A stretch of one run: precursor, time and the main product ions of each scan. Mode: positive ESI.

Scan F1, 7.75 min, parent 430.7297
very strong (60-100%): 301.121, 126.091, 120.080, 237.124
strong (25-60%): 154.085, 202.086, 384.191, 217.154, 169.133
medium (5-25%): 331.663, 302.124, 356.195, 129.102, 332.166, 367.201, 115.085, 146.095, 197.129

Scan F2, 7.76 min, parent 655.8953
very strong (60-100%): 133.085
strong (25-60%): 124.080, 177.112, 102.066, 146.093, 155.099
medium (5-25%): 168.107, 221.138, 144.076, 117.090, 166.090, 199.125, 188.103, 190.120, 131.070, 265.164, 210.117, 232.130

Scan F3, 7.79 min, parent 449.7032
very strong (60-100%): 148.075, 165.103, 129.101
strong (25-60%): 372.324, 371.319, 133.085, 313.746
medium (5-25%): 120.081, 372.826, 190.123, 102.066, 239.149, 275.207, 368.174, 449.708, 423.310, 371.817, 440.833

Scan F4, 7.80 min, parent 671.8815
very strong (60-100%): 356.218, 329.182
strong (25-60%): 487.258, 133.085, 187.107, 328.223, 102.066, 177.112, 124.080
medium (5-25%): 428.250, 642.380, 239.139, 129.101, 146.093, 357.221, 600.340, 572.326, 200.128

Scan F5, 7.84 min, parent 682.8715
very strong (60-100%): 370.233, 329.182, 133.085, 253.154
strong (25-60%): 271.165, 187.107, 102.066, 177.112, 501.273, 342.238, 124.079, 428.250, 146.093, 371.237
medium (5-25%): 215.139, 144.076, 143.118, 166.089

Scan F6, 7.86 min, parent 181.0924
very strong (60-100%): 101.001
strong (25-60%): 115.053, 98.960, 133.073, 97.991, 126.967, 139.079, 123.054, 153.067, 133.046, 116.970
medium (5-25%): 136.055, 121.073, 97.968, 98.019, 125.078, 126.020, 119.054

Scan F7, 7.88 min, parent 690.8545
very strong (60-100%): 133.085, 102.066, 124.080, 177.112
strong (25-60%): 146.093, 370.233, 253.155, 221.138
medium (5-25%): 155.099, 187.108, 166.090, 188.103, 168.107, 144.076, 501.273, 342.239, 329.182, 117.090

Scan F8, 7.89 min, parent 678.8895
very strong (60-100%): 370.233, 329.182, 215.139, 133.085, 253.154
strong (25-60%): 501.274, 271.165, 124.080, 187.107, 102.066, 177.112, 342.238, 146.093
medium (5-25%): 371.236, 428.250, 614.357, 642.381, 301.155

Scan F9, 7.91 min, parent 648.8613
very strong (60-100%): 133.085, 102.066, 124.080
strong (25-60%): 177.112, 146.093, 155.098
medium (5-25%): 221.138, 117.090, 168.107, 144.076, 328.186, 166.090, 199.125, 188.103, 210.116, 190.120, 265.164, 232.129

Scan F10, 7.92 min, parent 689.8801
very strong (60-100%): 133.085
strong (25-60%): 124.080, 177.112, 102.067, 146.093
medium (5-25%): 117.090, 168.107, 144.077, 166.090, 221.138, 188.103, 155.098, 370.233, 210.117, 190.120, 265.165, 254.143, 199.125

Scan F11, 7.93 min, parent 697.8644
very strong (60-100%): 133.085, 177.112
strong (25-60%): 124.080, 102.066, 146.093, 117.090
medium (5-25%): 221.138, 155.098, 166.090, 168.107, 144.076, 188.103, 199.125, 697.870, 215.139, 254.143, 131.069, 190.120

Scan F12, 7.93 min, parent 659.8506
very strong (60-100%): 133.085, 102.067, 124.080
strong (25-60%): 177.113, 146.093
medium (5-25%): 155.098, 144.076, 168.106, 166.090, 117.090, 221.139, 188.104, 131.070, 655.843, 658.350, 111.072, 225.124, 134.089

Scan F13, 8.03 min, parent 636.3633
very strong (60-100%): 133.085, 124.080
strong (25-60%): 102.066, 177.112, 146.093, 155.099
medium (5-25%): 221.138, 144.076, 168.107, 166.090, 199.125, 117.090, 188.103, 190.120, 210.116, 232.129, 265.165, 131.070

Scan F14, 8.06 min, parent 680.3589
very strong (60-100%): 133.085, 102.066, 124.080
strong (25-60%): 177.112, 146.093, 329.182
medium (5-25%): 166.089, 370.234, 144.077, 198.221, 187.107, 117.090, 155.099, 253.154, 188.104, 129.101, 216.232, 356.218

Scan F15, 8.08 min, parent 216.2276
very strong (60-100%): 198.222
medium (5-25%): 97.100, 199.225
weak (0-5%): 111.116, 98.103, 191.087, 192.092, 95.084, 214.162, 105.068, 216.230, 178.073, 156.175, 99.109, 116.029, 111.078, 174.994, 134.956

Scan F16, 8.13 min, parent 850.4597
very strong (60-100%): 133.085
strong (25-60%): 102.066, 124.080, 177.113
medium (5-25%): 166.090, 117.090, 850.461, 146.094, 144.076, 385.245, 319.166, 301.157, 175.096, 221.139, 155.098, 168.106, 218.117, 120.080

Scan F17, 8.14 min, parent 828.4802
very strong (60-100%): 133.086
strong (25-60%): 146.094, 144.077, 102.066, 177.113, 124.079, 221.139, 166.089
medium (5-25%): 117.090, 188.103, 643.383, 155.098, 265.164, 120.080, 199.123, 159.099, 113.058, 416.216

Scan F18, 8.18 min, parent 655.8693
very strong (60-100%): 133.085
strong (25-60%): 124.080, 102.066, 342.202, 177.112, 146.093, 225.123
medium (5-25%): 243.134, 155.099, 221.138, 117.090, 314.208, 168.106, 144.076, 166.090, 473.242, 199.125, 188.103

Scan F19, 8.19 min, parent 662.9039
very strong (60-100%): 133.085
strong (25-60%): 102.066, 124.080, 177.112, 146.093, 356.217, 329.182
medium (5-25%): 469.302, 155.098, 221.138, 144.076, 168.107, 117.090, 166.090, 199.124, 188.103, 328.223, 187.107

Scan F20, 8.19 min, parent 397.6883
very strong (60-100%): 397.692
strong (25-60%): 341.153
medium (5-25%): 390.303, 130.065, 120.079, 129.102, 381.301, 390.804, 257.200, 303.296, 341.653, 328.665, 302.793, 95.083, 394.831, 391.844, 190.122, 367.660

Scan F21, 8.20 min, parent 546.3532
very strong (60-100%): 133.086, 102.066, 124.080
strong (25-60%): 546.355, 177.112, 146.094, 147.112
medium (5-25%): 144.076, 129.101, 130.085, 166.090, 308.257, 117.090, 155.099, 190.052, 482.358, 131.070, 168.106

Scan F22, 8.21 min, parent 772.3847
very strong (60-100%): 307.165
strong (25-60%): 133.085, 102.066, 120.079, 124.080
medium (5-25%): 218.117, 301.155, 177.112, 210.113, 319.165, 289.154, 308.169, 166.090, 190.121, 144.076, 448.221, 188.103, 537.266

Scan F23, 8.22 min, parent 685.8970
very strong (60-100%): 133.085
strong (25-60%): 177.112, 124.080, 102.066, 146.093
medium (5-25%): 144.076, 155.098, 168.107, 117.090, 221.138, 166.090, 188.103, 199.125, 210.116, 190.120, 131.069, 243.150, 265.165

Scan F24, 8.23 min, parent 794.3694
very strong (60-100%): 133.086, 403.719
strong (25-60%): 102.067, 124.080, 177.112, 404.220, 146.092, 166.089, 404.720, 144.076, 794.367
medium (5-25%): 168.107, 117.090, 155.098, 331.182, 188.104, 331.682, 412.211

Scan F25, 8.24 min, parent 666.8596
very strong (60-100%): 133.085, 102.066
strong (25-60%): 124.080, 177.112, 146.093, 356.218
medium (5-25%): 221.138, 117.090, 168.106, 155.099, 199.125, 166.090, 329.182, 328.222, 188.103, 354.274, 469.302, 190.119

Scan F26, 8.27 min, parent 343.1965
very strong (60-100%): 240.232
strong (25-60%): 137.022
medium (5-25%): 341.150, 129.102, 241.236, 95.084, 302.113, 148.110, 105.033, 221.097, 112.111, 134.956, 105.069
weak (0-5%): 257.203, 249.091, 122.094, 142.086, 203.085

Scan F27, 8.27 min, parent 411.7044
very strong (60-100%): 411.707, 362.173
strong (25-60%): 362.675
medium (5-25%): 339.171, 363.176, 339.672, 303.141, 313.140
weak (0-5%): 290.139, 404.711, 353.166, 299.143, 408.186, 408.309, 102.065, 330.165, 409.199, 343.102

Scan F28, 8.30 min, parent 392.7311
very strong (60-100%): 120.080, 114.090
strong (25-60%): 225.123, 372.191, 217.154, 169.133, 142.086
medium (5-25%): 197.128, 121.083, 344.196, 302.186, 296.197, 390.200, 335.294, 272.196, 243.134, 342.201, 254.185

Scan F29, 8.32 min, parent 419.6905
very strong (60-100%): 347.157, 149.023, 348.154
strong (25-60%): 419.693
medium (5-25%): 417.985, 410.833, 114.090, 348.658, 124.079, 129.103, 370.162, 279.112, 397.194, 347.657, 123.113, 268.104, 133.083, 248.086

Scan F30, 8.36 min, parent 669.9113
very strong (60-100%): 133.085
strong (25-60%): 102.066, 177.112, 124.080, 146.094, 166.090, 155.098
medium (5-25%): 144.076, 370.233, 117.090, 221.138, 168.107, 329.181, 483.317, 188.103, 210.116, 199.125, 131.070

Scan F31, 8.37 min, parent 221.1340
very strong (60-100%): 191.085
strong (25-60%): 192.090
medium (5-25%): 189.073, 97.065, 134.956, 190.077, 131.060, 143.083, 107.000, 152.966, 107.048, 183.152, 117.069, 157.017, 168.956, 179.965, 198.146, 114.016

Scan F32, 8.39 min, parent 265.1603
very strong (60-100%): 152.070, 220.085, 115.052
strong (25-60%): 152.013, 192.094, 95.084, 97.968, 202.077, 120.041, 105.033, 124.078, 227.998, 252.031, 106.926, 124.018, 143.100, 177.100, 117.057

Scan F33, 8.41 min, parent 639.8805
very strong (60-100%): 133.085, 328.187
strong (25-60%): 124.080, 102.066, 177.112, 146.093, 300.192, 441.271
medium (5-25%): 155.098, 221.139, 129.101, 144.076, 554.344, 329.187, 168.107, 166.090, 199.126, 117.090

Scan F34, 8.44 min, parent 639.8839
very strong (60-100%): 133.085, 328.186, 124.080
strong (25-60%): 102.066, 177.112, 441.271, 300.191, 146.093
medium (5-25%): 155.098, 144.076, 329.186, 221.138, 554.345, 129.101, 211.108, 172.097, 168.107, 117.090

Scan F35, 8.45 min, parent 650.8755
very strong (60-100%): 133.085
strong (25-60%): 102.066, 177.112, 124.080, 146.093, 155.098
medium (5-25%): 166.090, 221.138, 117.090, 168.107, 144.076, 199.125, 650.876, 190.120, 328.186, 188.102, 210.116, 265.164

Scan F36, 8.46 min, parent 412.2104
very strong (60-100%): 412.213
strong (25-60%): 348.216, 409.293
medium (5-25%): 321.191, 129.101, 349.218, 410.289, 250.103, 142.032, 240.230, 336.138, 96.004, 151.086, 126.088, 188.036, 250.179, 194.046, 131.048

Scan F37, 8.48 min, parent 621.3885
very strong (60-100%): 133.085
strong (25-60%): 124.080, 177.112, 102.066, 146.093
medium (5-25%): 155.098, 166.090, 232.129, 144.077, 221.138, 168.107, 230.247, 199.125, 117.091, 188.103, 370.233, 157.122, 131.070

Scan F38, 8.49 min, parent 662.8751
very strong (60-100%): 356.218, 133.085
strong (25-60%): 328.223, 239.139, 102.066, 124.080, 177.112, 129.102, 200.128, 487.258, 146.093
medium (5-25%): 329.182, 257.149, 357.220, 230.248, 172.133, 563.321, 144.076

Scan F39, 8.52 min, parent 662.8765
very strong (60-100%): 356.218
strong (25-60%): 328.223, 200.128, 133.085, 487.258, 239.139, 563.321, 129.102
medium (5-25%): 172.133, 357.221, 329.182, 257.150, 563.822, 662.881, 124.080, 177.112, 102.066, 653.876

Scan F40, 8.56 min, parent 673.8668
very strong (60-100%): 133.085
strong (25-60%): 177.112, 124.080, 102.066, 146.093
medium (5-25%): 370.233, 144.076, 117.090, 221.138, 155.098, 166.090, 673.868, 253.155, 99.079, 188.103, 168.107, 199.125, 329.183

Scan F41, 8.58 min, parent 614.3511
very strong (60-100%): 133.085
strong (25-60%): 124.080, 102.066, 177.112, 146.093
medium (5-25%): 155.099, 221.138, 168.107, 144.076, 166.090, 199.125, 117.090, 188.103, 99.079, 190.120, 131.070, 265.164, 210.116

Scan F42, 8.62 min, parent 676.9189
very strong (60-100%): 133.085
strong (25-60%): 102.066, 124.080, 177.112, 146.093
medium (5-25%): 144.076, 166.090, 155.098, 221.138, 168.107, 117.090, 384.250, 188.103, 199.125, 329.181, 190.120, 370.233, 497.333

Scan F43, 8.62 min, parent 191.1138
very strong (60-100%): 105.069
medium (5-25%): 103.053, 163.085, 106.071, 107.050, 164.105, 95.048, 105.044, 117.059
weak (0-5%): 191.118, 150.091, 108.081, 189.073, 133.100, 97.966, 131.084, 118.063, 135.040

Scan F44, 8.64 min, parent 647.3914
very strong (60-100%): 133.085, 102.066, 124.080
strong (25-60%): 177.112, 146.093
medium (5-25%): 144.076, 225.123, 342.203, 166.090, 117.090, 243.134, 155.098, 168.107, 221.138, 188.103, 131.070, 210.115, 99.080

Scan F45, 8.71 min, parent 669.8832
very strong (60-100%): 133.085
strong (25-60%): 177.112, 102.066, 124.080, 117.090, 146.094, 370.234
medium (5-25%): 155.098, 665.867, 166.090, 221.138, 253.155, 99.079, 210.116, 199.125, 144.076, 168.106, 271.165

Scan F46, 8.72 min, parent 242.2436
very strong (60-100%): 95.085
strong (25-60%): 105.068, 238.252, 120.080
medium (5-25%): 109.101, 98.059, 224.238, 154.075, 239.256, 123.115, 162.975, 151.968, 153.066, 180.984, 105.034, 205.103, 120.043, 167.142

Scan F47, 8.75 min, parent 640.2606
very strong (60-100%): 637.550
strong (25-60%): 638.553, 133.085
medium (5-25%): 102.066, 602.513, 124.080, 560.502, 177.112, 603.516, 146.093, 144.076, 166.090, 561.507, 117.090, 123.116, 99.079
weak (0-5%): 188.103, 155.098

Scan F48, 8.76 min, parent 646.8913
very strong (60-100%): 133.085
strong (25-60%): 102.066, 124.080, 177.112, 146.093
medium (5-25%): 144.076, 117.090, 342.202, 155.098, 166.090, 225.123, 188.103, 99.079, 168.106, 221.139, 131.069, 157.122, 314.208

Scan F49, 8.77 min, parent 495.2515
very strong (60-100%): 102.066, 133.085
strong (25-60%): 147.112, 124.080, 177.112
medium (5-25%): 130.086, 129.101, 146.093, 155.099, 134.088, 324.293, 138.031, 144.075, 117.091, 111.072, 233.069, 362.234, 131.070

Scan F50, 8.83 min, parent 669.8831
very strong (60-100%): 370.233, 253.154
strong (25-60%): 271.165, 342.238, 133.085, 501.274
medium (5-25%): 570.328, 371.236, 124.080, 200.128, 143.117, 182.117, 329.182, 102.066, 177.112, 669.888, 254.157, 570.830

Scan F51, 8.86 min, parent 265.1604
very strong (60-100%): 115.054
strong (25-60%): 193.100, 191.085
medium (5-25%): 178.077, 192.091, 219.080, 116.057, 158.060, 179.080, 103.052, 186.054, 105.033, 95.084, 189.073, 152.069, 236.110, 166.121, 220.084

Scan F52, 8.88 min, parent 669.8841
very strong (60-100%): 370.233, 253.154
strong (25-60%): 271.165, 342.238, 501.273
medium (5-25%): 570.327, 371.236, 669.887, 200.128, 133.085, 570.829, 143.117, 329.182, 182.117, 254.157, 172.133, 124.079, 660.883

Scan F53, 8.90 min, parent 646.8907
very strong (60-100%): 342.202, 225.123
strong (25-60%): 243.134, 455.286, 314.207, 133.085
medium (5-25%): 561.350, 343.205, 124.079, 102.066, 177.113, 329.182, 146.093, 561.851, 172.096, 143.117, 456.289, 226.126

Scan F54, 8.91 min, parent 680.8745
very strong (60-100%): 133.086
strong (25-60%): 177.112, 124.080, 370.233, 253.154, 102.066, 680.879, 146.094, 155.099, 271.166, 117.090
medium (5-25%): 221.139, 342.239, 168.107, 166.090, 188.103, 144.076, 581.318

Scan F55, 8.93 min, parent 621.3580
very strong (60-100%): 133.086, 124.080
strong (25-60%): 102.067, 177.112, 146.093, 117.090
medium (5-25%): 155.098, 221.137, 166.090, 188.103, 199.125, 144.076, 168.107, 99.078, 210.115, 131.070, 265.164, 190.121

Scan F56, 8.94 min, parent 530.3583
very strong (60-100%): 133.085, 102.067
strong (25-60%): 177.111, 147.112, 124.080
medium (5-25%): 291.187, 252.232, 530.359, 129.101, 130.086, 146.093, 104.053, 166.089, 99.079, 204.137, 144.075, 400.692, 155.098

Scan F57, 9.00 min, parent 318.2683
very strong (60-100%): 95.084, 109.100, 123.116
strong (25-60%): 121.100, 135.117, 131.084, 162.974, 169.121, 288.755, 149.130, 297.266, 132.104, 111.082, 107.085, 310.277, 310.775, 153.130
medium (5-25%): 105.069

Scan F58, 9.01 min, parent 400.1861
very strong (60-100%): 400.189
medium (5-25%): 350.655
weak (0-5%): 221.094, 95.084, 336.659, 146.093, 386.193, 396.254, 129.102, 327.652, 322.236, 119.086, 135.116, 351.160, 397.252, 114.089, 225.123, 315.715

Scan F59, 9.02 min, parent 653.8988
very strong (60-100%): 133.085
strong (25-60%): 177.112, 124.080, 102.066, 146.093
medium (5-25%): 166.090, 117.090, 155.098, 356.218, 144.076, 99.079, 221.138, 168.107, 188.103, 157.122, 199.125, 469.301, 190.120

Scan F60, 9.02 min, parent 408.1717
very strong (60-100%): 400.319, 400.820
medium (5-25%): 401.321, 205.097, 222.123, 95.083, 305.732, 119.084, 408.175, 382.799, 391.813, 177.103, 206.102, 391.312, 392.306, 243.182, 315.238, 142.123

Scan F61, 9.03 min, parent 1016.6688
very strong (60-100%): 761.420, 133.085, 608.471, 117.091
strong (25-60%): 177.111, 466.232, 544.313, 256.264, 448.223, 157.121, 129.102, 292.262, 392.250, 314.208, 243.182, 319.165, 763.421, 301.154

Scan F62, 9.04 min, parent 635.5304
very strong (60-100%): 133.085, 102.066
strong (25-60%): 124.080, 177.112, 146.093
medium (5-25%): 144.076, 166.090, 560.503, 117.090, 155.098, 619.539, 99.079, 168.107, 221.139, 188.104, 157.122, 602.511, 134.089

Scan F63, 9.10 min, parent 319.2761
very strong (60-100%): 226.252, 310.274
strong (25-60%): 244.264, 310.776
medium (5-25%): 95.084, 227.257, 301.759, 154.122, 109.101, 292.756, 123.116, 289.267, 311.279, 245.265, 149.131, 271.750, 97.100, 316.284

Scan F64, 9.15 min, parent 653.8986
very strong (60-100%): 356.218
strong (25-60%): 469.302, 328.223, 239.139, 129.101, 554.342, 200.128
medium (5-25%): 357.221, 329.182, 172.133, 653.902, 133.085, 554.845, 257.150, 470.304, 182.117, 644.896, 124.079

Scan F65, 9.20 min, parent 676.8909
very strong (60-100%): 384.249, 133.085, 267.170
strong (25-60%): 177.112, 102.066, 124.080, 117.090, 285.181, 253.155, 146.093, 515.289, 356.254
medium (5-25%): 570.328, 221.138, 385.253, 271.165, 676.896, 168.106

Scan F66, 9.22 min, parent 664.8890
very strong (60-100%): 133.085
strong (25-60%): 177.112, 124.080, 102.066, 146.093, 117.090
medium (5-25%): 155.098, 221.138, 144.076, 166.090, 168.107, 99.079, 188.103, 157.122, 370.233, 199.125, 210.116, 253.156

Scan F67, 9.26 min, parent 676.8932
very strong (60-100%): 133.085
strong (25-60%): 177.112, 102.066, 124.080, 146.093
medium (5-25%): 117.090, 155.098, 99.079, 221.138, 144.076, 166.090, 168.107, 188.103, 157.122, 199.125, 210.116, 115.074, 190.120

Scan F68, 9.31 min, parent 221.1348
very strong (60-100%): 105.033
strong (25-60%): 191.085
medium (5-25%): 179.039, 132.971, 164.965, 162.981, 165.068, 164.015, 129.068, 180.099, 103.052, 205.093, 126.036, 203.080, 120.079, 167.004, 130.976, 178.995

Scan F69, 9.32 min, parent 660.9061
very strong (60-100%): 133.085, 370.233
strong (25-60%): 253.155, 177.111, 124.080, 102.066, 483.317, 342.238, 146.093, 117.090
medium (5-25%): 271.165, 155.099, 221.138, 166.090, 144.076, 371.236, 554.342, 168.107

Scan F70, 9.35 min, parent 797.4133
very strong (60-100%): 797.417
medium (5-25%): 270.279, 252.268, 698.351, 133.085
weak (0-5%): 124.080, 699.355, 177.111, 117.091, 102.066, 271.283, 585.268, 166.090, 652.345, 146.093, 144.077, 253.272, 684.332

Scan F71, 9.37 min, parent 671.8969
very strong (60-100%): 133.085
strong (25-60%): 124.080, 177.112, 102.066, 146.093, 671.899, 270.279, 253.155, 117.090
medium (5-25%): 252.268, 370.233, 221.137, 155.098, 168.107, 144.077, 271.165, 188.103, 342.239

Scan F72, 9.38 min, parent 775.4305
very strong (60-100%): 133.085, 124.079
strong (25-60%): 252.269, 270.279, 102.067, 146.093, 177.112, 315.170
medium (5-25%): 169.133, 144.076, 117.090, 120.080, 155.099, 462.238, 197.128, 314.205, 204.138, 188.102

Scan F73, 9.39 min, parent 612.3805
very strong (60-100%): 133.085
strong (25-60%): 102.066, 124.080, 177.112, 146.093, 270.279, 155.098, 117.091
medium (5-25%): 252.269, 221.138, 370.233, 168.108, 253.155, 144.076, 342.238, 199.125, 210.116, 166.089

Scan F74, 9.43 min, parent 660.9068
very strong (60-100%): 370.233
strong (25-60%): 483.317, 342.238, 253.155, 129.102, 214.144, 133.085
medium (5-25%): 371.236, 271.166, 329.182, 554.341, 186.149, 660.909, 124.080, 554.843, 102.066, 177.112, 484.320

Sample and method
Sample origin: Photorhabdus or Xenorhabdus
MS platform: impact
Preparation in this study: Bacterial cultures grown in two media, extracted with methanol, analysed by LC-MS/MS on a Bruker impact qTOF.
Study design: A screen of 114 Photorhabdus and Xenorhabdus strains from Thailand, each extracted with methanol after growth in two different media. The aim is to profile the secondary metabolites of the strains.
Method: Bruker impact qTOF LC-MS/MS
Extract: methanol
Material: bacterial culture extract
Title: PhotoXeno Thai screen
